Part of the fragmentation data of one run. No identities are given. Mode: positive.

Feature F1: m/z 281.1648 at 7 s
{"ions": [[149.0230, 548], [150.0262, 783], [151.0279, 1000], [205.0862, 40], [206.0887, 77], [207.0916, 202], [281.1651, 361]]}

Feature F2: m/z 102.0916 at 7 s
{"ions": [[60.0458, 1000], [60.0812, 197], [102.0893, 552]]}

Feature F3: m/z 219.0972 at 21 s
{"ions": [[60.0464, 74], [84.0424, 562], [86.0586, 123], [90.0521, 82], [98.9732, 406], [106.0461, 207], [114.0503, 92], [117.9498, 44], [129.0659, 56], [130.0453, 1000], [132.0728, 149], [147.0701, 52], [156.0601, 85], [158.9932, 94], [159.0278, 124], [159.0708, 86], [160.0374, 120], [173.0869, 84], [184.0558, 442], [201.0819, 363], [202.0667, 275], [202.0950, 45], [203.1382, 145]]}

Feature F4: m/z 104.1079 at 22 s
{"ions": [[58.0669, 684], [59.0741, 67], [60.0823, 852], [104.1048, 1000]]}

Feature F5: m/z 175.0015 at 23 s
{"ions": [[60.0544, 30], [60.0612, 48], [70.0667, 549], [98.9194, 120], [100.9165, 56], [114.8930, 442], [116.0693, 164], [116.8905, 299], [130.0957, 155], [157.1093, 62], [158.0893, 91], [175.0001, 1000]]}

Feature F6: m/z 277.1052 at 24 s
{"ions": [[112.8957, 372], [136.9394, 24], [277.1038, 1000]]}

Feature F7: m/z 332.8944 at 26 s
{"ions": [[136.9399, 1000], [234.9170, 662], [332.8943, 300]]}

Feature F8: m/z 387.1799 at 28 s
{"ions": [[105.0703, 535], [121.0639, 56], [267.1280, 28], [327.1711, 44], [387.1834, 1000]]}

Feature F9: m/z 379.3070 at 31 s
{"ions": [[88.1126, 346], [114.8897, 22], [164.0220, 23], [232.0757, 16], [281.1232, 35], [292.2033, 26], [296.9273, 17], [304.2010, 114], [305.2005, 16], [330.2154, 20], [334.9260, 27], [344.2338, 125], [362.1237, 118], [362.2418, 135], [379.3077, 1000]]}

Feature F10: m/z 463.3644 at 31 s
{"ions": [[88.1132, 446], [376.2598, 59], [463.3632, 1000]]}

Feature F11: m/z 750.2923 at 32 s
{"ions": [[364.1179, 1000], [425.1367, 251], [750.2893, 283]]}

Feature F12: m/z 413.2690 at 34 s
{"ions": [[88.1127, 292], [322.1507, 14], [378.2028, 23], [396.2252, 179], [413.2675, 1000]]}

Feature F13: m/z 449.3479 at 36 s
{"ions": [[74.0977, 135], [133.0663, 6], [298.1311, 9], [376.2584, 117], [432.2042, 11], [449.3499, 1000]]}

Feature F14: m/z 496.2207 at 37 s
{"ions": [[398.2430, 132], [414.2159, 1000], [496.2194, 112]]}

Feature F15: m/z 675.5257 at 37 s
{"ions": [[140.1427, 29], [300.2783, 406], [376.2594, 217], [460.4128, 177], [486.4266, 61], [487.9029, 542], [488.4037, 27], [599.5482, 254], [675.5269, 1000]]}

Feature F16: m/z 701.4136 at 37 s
{"ions": [[326.1631, 103], [376.2606, 1000], [701.4155, 949]]}

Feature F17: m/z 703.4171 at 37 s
{"ions": [[328.1613, 78], [376.2596, 723], [377.2617, 102], [378.2632, 77], [425.1370, 295], [703.4117, 1000]]}

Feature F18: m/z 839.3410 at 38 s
{"ions": [[425.1359, 295], [453.1687, 1000], [463.3654, 452], [464.3692, 540], [839.3348, 210]]}

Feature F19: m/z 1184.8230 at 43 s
{"ions": [[434.3125, 1000], [809.5632, 395], [1184.8214, 267]]}

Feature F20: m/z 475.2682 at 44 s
{"ions": [[59.0623, 110], [100.1122, 50], [119.0866, 20], [120.0854, 18], [290.2853, 19], [376.2597, 430], [415.2159, 26], [416.2123, 27], [416.2312, 20], [458.2329, 29], [475.2737, 1000]]}

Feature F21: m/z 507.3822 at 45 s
{"ions": [[132.1380, 212], [140.1445, 47], [263.7334, 60], [300.2773, 1000], [300.7781, 52], [347.2985, 47], [348.2839, 44], [460.4149, 350], [486.4312, 122], [490.3035, 66], [507.3840, 686]]}

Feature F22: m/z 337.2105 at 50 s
{"ions": [[59.0627, 1000], [149.0617, 48], [216.9565, 43], [279.0951, 99], [295.1715, 47], [319.2349, 50], [320.0842, 61]]}

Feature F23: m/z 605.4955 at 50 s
{"ions": [[230.2471, 683], [605.5043, 1000]]}

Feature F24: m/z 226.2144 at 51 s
{"ions": [[55.0609, 31], [59.0620, 16], [60.0461, 25], [69.0711, 92], [83.0919, 68], [91.0529, 30], [95.0946, 83], [107.0821, 11], [109.1057, 33], [121.0977, 93], [124.1093, 118], [125.1000, 53], [126.1235, 18], [135.1186, 135], [143.1508, 131], [153.1308, 13], [180.1084, 57], [191.1814, 15], [209.0603, 31], [209.1351, 184], [209.1457, 92], [226.2150, 1000]]}

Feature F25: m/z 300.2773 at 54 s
{"ions": [[58.0677, 208], [140.1434, 212], [171.1254, 11], [209.1517, 82], [235.1656, 97], [259.1675, 12], [261.1841, 21], [263.7332, 80], [265.2137, 15], [275.1981, 38], [283.2290, 13], [300.2777, 1000]]}

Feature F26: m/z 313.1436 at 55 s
{"ions": [[65.0384, 41], [91.0554, 739], [121.0277, 125], [123.0797, 48], [149.0228, 1000], [149.0582, 129], [205.0876, 355], [239.0712, 58], [295.1889, 59], [295.2677, 44], [313.1415, 568]]}

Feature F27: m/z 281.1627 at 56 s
{"ions": [[121.0258, 40], [123.1215, 41], [149.0226, 499], [150.0266, 817], [151.0287, 1000], [205.0913, 48], [206.0874, 75], [207.0933, 167], [225.1516, 70], [263.2438, 54], [281.1656, 340]]}

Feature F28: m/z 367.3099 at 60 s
{"ions": [[88.1127, 188], [89.1160, 65], [121.0279, 14], [133.0683, 11], [149.0566, 49], [161.0934, 14], [203.1435, 22], [245.1075, 9], [279.1510, 8], [322.3166, 20], [349.2777, 32], [352.2577, 12], [367.3096, 1000]]}

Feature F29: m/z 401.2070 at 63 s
{"ions": [[59.0628, 378], [88.1134, 823], [89.1196, 272], [119.0870, 43], [132.8839, 45], [296.9606, 112], [301.1724, 68], [314.3007, 92], [319.1155, 342], [341.1060, 120], [383.2780, 76], [383.3148, 115], [383.3317, 51], [384.3314, 77], [401.2071, 1000]]}

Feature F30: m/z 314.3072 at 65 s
{"ions": [[91.0558, 825], [92.0583, 458], [107.0512, 83], [121.0262, 59], [135.0794, 125], [136.0845, 98], [149.0230, 1000], [150.0266, 744], [163.0771, 73], [163.1107, 55], [191.1057, 119], [192.1103, 183], [205.0859, 245], [206.0904, 324], [243.2114, 62], [251.2337, 51], [261.2209, 106], [279.2317, 281], [296.1721, 72], [296.2948, 555], [297.2067, 59], [297.2459, 329], [314.3066, 416]]}

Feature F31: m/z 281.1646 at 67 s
{"ions": [[57.0730, 41], [122.0350, 48], [123.0344, 40], [149.0231, 678], [150.0262, 771], [151.0281, 1000], [206.0923, 66], [207.0899, 197], [263.1982, 41], [263.2377, 179], [281.1627, 521]]}

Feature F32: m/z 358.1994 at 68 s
{"ions": [[256.9637, 120], [284.2380, 256], [285.2402, 1000], [341.0956, 247], [341.3011, 60]]}

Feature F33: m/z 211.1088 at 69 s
{"ions": [[67.0635, 210], [83.0581, 58], [88.1105, 180], [88.1172, 120], [98.9858, 127], [105.0338, 328], [107.0833, 265], [109.1028, 201], [127.0826, 289], [149.0654, 313], [152.1164, 237], [165.1613, 165], [169.1087, 1000]]}

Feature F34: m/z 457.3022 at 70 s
{"ions": [[59.0626, 159], [88.1132, 51], [198.9903, 15], [199.0739, 15], [230.2504, 35], [240.2329, 22], [337.2088, 26], [396.9351, 7], [399.2542, 28], [421.3741, 7], [439.3588, 30], [440.3223, 22], [457.3042, 1000]]}

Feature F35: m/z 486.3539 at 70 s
{"ions": [[88.1129, 216], [111.0944, 13], [199.0818, 13], [274.2677, 15], [314.2737, 22], [397.2402, 12], [399.2395, 28], [399.2508, 43], [401.0471, 25], [427.2279, 41], [451.3925, 13], [469.2753, 20], [486.3590, 1000]]}

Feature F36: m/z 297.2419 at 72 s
{"ions": [[122.0314, 42], [149.0226, 1000], [150.0257, 990], [205.0847, 180], [206.0879, 310], [241.1399, 63], [279.2265, 101], [279.2484, 43], [280.1604, 466]]}

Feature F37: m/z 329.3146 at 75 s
{"ions": [[98.9848, 59], [268.2634, 1000], [329.3169, 612]]}

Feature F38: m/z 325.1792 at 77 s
{"ions": [[59.0617, 24], [77.0410, 25], [88.1144, 29], [97.1039, 34], [107.0459, 41], [109.1005, 24], [121.0297, 50], [121.0661, 31], [133.0647, 177], [135.0781, 53], [147.0835, 103], [149.0273, 83], [149.0605, 150], [149.1255, 28], [161.0958, 266], [175.1088, 118], [176.1055, 169], [187.1574, 23], [203.1047, 177], [203.1247, 57], [204.1693, 24], [204.1827, 24], [212.2367, 25], [217.1951, 33], [239.1750, 35], [255.1416, 72], [272.2096, 28], [280.1517, 28], [280.1629, 33], [297.1781, 158], [307.1744, 40], [307.1985, 60], [307.2172, 50], [307.2623, 84], [307.2817, 39], [325.1822, 1000]]}

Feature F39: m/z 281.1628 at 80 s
{"ions": [[149.0233, 538], [150.0264, 848], [151.0279, 1000], [206.0883, 100], [207.0920, 228], [263.2369, 43], [281.1638, 406]]}

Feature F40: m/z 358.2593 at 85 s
{"ions": [[98.9762, 41], [137.0544, 45], [152.0615, 60], [165.0633, 57], [177.1290, 60], [193.1202, 81], [197.0823, 46], [201.1331, 52], [221.1159, 62], [249.2131, 60], [253.1439, 170], [256.9632, 395], [270.3152, 46], [277.1793, 69], [281.2083, 179], [281.2231, 49], [285.2133, 50], [285.2426, 127], [305.2874, 76], [309.2073, 744], [313.1604, 43], [317.1760, 71], [323.1862, 59], [323.2980, 180], [341.0915, 1000], [341.3051, 79], [358.2565, 174]]}

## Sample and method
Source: Mus musculus
Sample: strain: C57BL/6; time: 24 weeks of age; treatment: high-fat diet, diet reversed to control; material: sciatic nerve
Dataset: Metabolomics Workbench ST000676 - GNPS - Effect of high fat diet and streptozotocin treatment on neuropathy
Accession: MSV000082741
